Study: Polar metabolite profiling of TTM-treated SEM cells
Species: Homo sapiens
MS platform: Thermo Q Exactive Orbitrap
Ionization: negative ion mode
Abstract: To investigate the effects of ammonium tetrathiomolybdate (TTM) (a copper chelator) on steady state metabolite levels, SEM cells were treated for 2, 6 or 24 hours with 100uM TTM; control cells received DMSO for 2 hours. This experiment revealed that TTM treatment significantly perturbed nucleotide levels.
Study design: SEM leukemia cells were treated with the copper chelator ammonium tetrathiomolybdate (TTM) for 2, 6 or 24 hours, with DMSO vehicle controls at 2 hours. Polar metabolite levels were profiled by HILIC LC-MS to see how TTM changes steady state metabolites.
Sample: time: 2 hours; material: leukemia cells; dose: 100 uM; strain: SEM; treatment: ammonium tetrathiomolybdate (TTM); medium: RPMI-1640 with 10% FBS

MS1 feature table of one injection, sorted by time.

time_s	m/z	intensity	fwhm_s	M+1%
670	466.051	2.1e5	12	-
671	395.082	8.4e5	22	-
671	159.030	5.1e5	20	-
671	557.081	4.5e5	10	-
671	385.099	4.4e5	23	-
671	285.072	3.4e5	12	-
671	381.067	3.4e5	17	-
671	118.005	2.1e5	33	-
671	365.993	2.1e5	10	-
672	357.046	7.1e5	16	-
672	449.037	2.7e5	30	-
674	257.981	1.5e6	5	-
674	304.011	7.0e5	14	-
674	360.057	5.5e5	16	-
674	417.067	3.7e5	28	-
674	138.986	3.0e5	21	-
674	200.997	2.8e5	23	-
674	246.061	2.4e5	13	-
674	239.040	2.3e5	9	-
674	263.028	2.2e5	16	-
674	199.991	2.0e5	14	-
675	303.999	1.3e6	13	-
675	386.072	2.6e5	21	-
675	314.051	2.6e5	33	-
675	214.035	2.5e5	26	-
675	189.021	2.2e5	12	-
676	118.993	2.0e6	10	-
676	206.030	1.8e6	14	-
676	368.976	1.6e6	14	-
676	366.067	9.3e5	23	-
676	118.992	6.1e5	17	-
676	446.953	5.6e5	14	-
676	375.037	4.9e5	20	-
676	402.010	4.4e5	15	-
676	184.985	4.3e5	14	-
676	391.032	4.2e5	21	-
676	411.078	2.5e5	36	-
677	134.046	1.2e6	14	-
677	101.004	1.2e6	9	-
677	140.980	7.2e5	14	-
677	349.002	6.5e5	15	-
677	118.963	4.3e5	15	-
677	119.007	3.4e5	12	-
677	237.004	3.2e5	17	-
677	433.061	3.0e5	28	-
678	262.024	1.6e6	16	-
678	333.026	5.2e5	10	-
678	259.984	4.5e5	17	-
678	116.035	3.7e5	19	-
678	143.998	2.4e5	8	-
679	159.010	2.7e6	13	-
679	101.005	1.7e6	10	-
679	334.021	1.4e6	13	-
679	365.017	9.9e5	27	-
679	144.995	8.2e5	12	-
679	219.031	6.6e5	15	-
679	158.014	6.6e5	13	-
679	239.003	6.1e5	20	-
679	135.025	6.1e5	13	-
679	319.011	4.8e5	12	-
679	236.970	4.7e5	12	-
679	188.020	3.3e5	14	-
679	404.937	3.3e5	7	-
679	144.030	3.0e5	36	-
679	322.980	2.7e5	140	-
679	350.965	2.6e5	9	-
679	162.040	2.5e5	12	-
679	469.063	2.2e5	10	-
679	136.994	2.2e5	19	-
679	394.043	2.1e5	12	-
681	192.981	1.2e6	12	-
681	202.004	1.1e6	13	-
681	100.009	3.7e5	13	-
681	322.077	2.5e5	16	-
681	124.040	2.4e5	27	-
681	356.043	2.1e5	16	-
681	316.011	2.1e5	16	-
682	116.983	1.2e6	15	-
682	260.986	8.1e5	13	-
682	74.001	3.9e5	12	-
682	383.083	3.1e5	24	-
682	439.072	2.7e5	26	-
682	139.023	2.4e5	8	-
682	190.035	2.4e5	14	-
682	403.032	2.3e5	16	-
682	146.024	2.3e5	33	-
683	364.020	3.3e5	19	-
683	365.034	2.9e5	21	-
683	300.949	2.3e5	8	-
684	290.019	1.1e6	17	15
684	300.036	1.0e6	15	-
684	258.025	4.1e5	24	-
685	121.002	3.4e6	8	-
685	201.004	1.4e6	21	-
685	335.073	7.2e5	9	-
685	359.073	4.2e5	14	-
685	364.032	3.5e5	13	-
685	230.030	2.2e5	24	-
686	293.032	9.2e5	23	-
686	396.970	5.0e5	26	-
